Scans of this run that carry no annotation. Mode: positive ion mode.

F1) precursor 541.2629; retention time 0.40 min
top, over 70%: 541.2595 / 497.2344
mid, 10 to 30%: 453.2076
low, up to 10%: 481.2586

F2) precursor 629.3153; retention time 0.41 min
top, over 70%: 585.2853
high, 30 to 70%: 629.3129 / 541.2625
mid, 10 to 30%: 497.2353
low, up to 10%: 585.1686 / 351.0997 / 453.2086

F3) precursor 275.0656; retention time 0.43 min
top, over 70%: 195.0864
mid, 10 to 30%: 275.0678 / 181.0855 / 149.0226
low, up to 10%: 138.0635 / 223.0918 / 223.1928 / 223.0736 / 160.0823 / 223.1289 / 132.0877

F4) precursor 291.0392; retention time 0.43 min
top, over 70%: 195.0872
high, 30 to 70%: 275.0653 / 291.0417
mid, 10 to 30%: 275.1160 / 181.0860 / 223.0867 / 149.0240
low, up to 10%: 160.0831 / 223.1374 / 209.0233 / 275.1786 / 258.0580 / 159.0819 / 258.0747

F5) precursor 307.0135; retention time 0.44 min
top, over 70%: 294.1126 / 295.0119
high, 30 to 70%: 295.1114 / 276.1002 / 307.0173
mid, 10 to 30%: 291.1096 / 277.1058 / 295.1474 / 295.1800 / 291.0387 / 234.0892 / 275.0644 / 157.0496 / 225.0607

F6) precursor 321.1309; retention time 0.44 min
top, over 70%: 319.0954
mid, 10 to 30%: 321.1328
low, up to 10%: 295.0145 / 294.1123 / 233.0351 / 307.0161 / 276.1011 / 295.1056 / 138.9950

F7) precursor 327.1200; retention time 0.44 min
top, over 70%: 319.0970
high, 30 to 70%: 327.1214 / 321.1336
mid, 10 to 30%: 321.1070 / 295.0156
low, up to 10%: 294.1117 / 295.1192 / 307.1398 / 276.0999 / 233.0380 / 307.0168 / 174.9890 / 319.2153 / 318.1009

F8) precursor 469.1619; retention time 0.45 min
top, over 70%: 469.1591
high, 30 to 70%: 346.0208 / 301.1416
mid, 10 to 30%: 302.0290 / 319.1002 / 383.3280 / 383.1496 / 327.1187
low, up to 10%: 321.1340 / 383.1797 / 346.2216 / 311.2081 / 327.1720 / 383.2406

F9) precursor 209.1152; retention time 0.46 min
top, over 70%: 192.1591
high, 30 to 70%: 209.1173 / 174.1493
mid, 10 to 30%: 156.1398 / 149.0225 / 133.0972 / 133.0668
low, up to 10%: 192.1028 / 139.0387 / 151.1164 / 135.0484 / 131.0847 / 135.0877 / 123.0848

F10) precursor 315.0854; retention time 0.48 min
top, over 70%: 303.1205
high, 30 to 70%: 149.0225 / 59.0622
mid, 10 to 30%: 281.1361 / 151.0268 / 150.0247
low, up to 10%: 315.0839 / 205.0847 / 269.1257 / 279.1578 / 281.1052 / 297.1228 / 209.0835 / 298.2149

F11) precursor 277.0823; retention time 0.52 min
top, over 70%: 261.1101
high, 30 to 70%: 163.0737
mid, 10 to 30%: 277.0828
low, up to 10%: 239.1257 / 157.0500 / 253.1383 / 261.1832 / 221.1111 / 244.1611 / 208.1846 / 133.1037 / 253.1068 / 225.1124 / 133.0598

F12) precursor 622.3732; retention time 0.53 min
top, over 70%: 415.2128
high, 30 to 70%: 119.0854 / 135.0800
mid, 10 to 30%: 281.1396 / 219.1738 / 622.3724
low, up to 10%: 432.2411 / 147.0638 / 129.0539 / 133.0652 / 117.0708

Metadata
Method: QTOF positive mode
Run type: pooled QC
Title: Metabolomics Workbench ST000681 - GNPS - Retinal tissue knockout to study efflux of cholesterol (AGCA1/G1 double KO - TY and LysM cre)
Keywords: Metabolomics Workbench, ST000681, MS analysis
Repository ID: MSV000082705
